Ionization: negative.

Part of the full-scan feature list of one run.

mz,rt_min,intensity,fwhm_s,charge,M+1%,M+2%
433.243,7.09,1.1e1,7,-,-,-
542.738,7.09,9.1e0,5,-,-,-
104.929,7.11,5.1e0,11,-,-,-
299.794,7.12,7.1e0,10,-,-,-
248.941,7.14,1.9e1,7,-,-,-
250.941,7.14,1.6e1,6,-,-,-
302.789,7.18,1.9e1,9,-,-,-
148.902,7.18,1.6e1,6,-,-,-
262.820,7.18,1.4e1,8,-,-,-
360.741,7.19,5.1e0,8,-,-,-
522.729,7.19,5.1e0,8,-,-,-
190.892,7.23,1.8e1,13,-,-,-
263.824,7.23,6.1e0,6,-,-,-
192.923,7.24,7.5e0,5,-,-,-
422.810,7.24,4.1e0,7,-,-,-
183.013,7.26,5.1e0,8,-,-,-
117.929,7.28,1.4e1,49,-,-,-
560.654,7.28,6.1e0,7,-,-,-
627.684,7.28,4.1e0,8,-,-,-
114.943,7.33,3.0e0,7,-,-,-
192.893,7.35,1.3e1,5,-,-,-
178.851,7.36,7.1e0,6,-,-,-
142.900,7.40,1.4e1,18,-,-,-
217.833,7.41,9.4e0,7,-,-,-
188.887,7.43,1.3e1,13,-,-,-
146.937,7.43,1.1e1,16,-,-,-
309.798,7.43,4.7e0,7,-,-,-
272.863,7.43,4.1e0,13,-,-,-
143.900,7.46,2.2e1,12,-,-,-
154.947,7.46,7.1e0,9,-,-,-
300.788,7.50,1.4e1,11,-,-,-
218.831,7.50,1.1e1,9,-,-,-
217.869,7.50,4.8e0,8,-,-,-
112.986,7.52,8.1e0,27,-,-,-
319.753,7.52,5.1e0,14,-,-,-
101.938,7.52,3.0e0,6,-,-,-
246.936,7.55,1.5e1,23,-,-,-
250.944,7.57,1.9e1,24,-,-,-
103.921,7.57,9.1e0,21,-,-,-
187.941,7.57,5.1e0,8,-,-,-
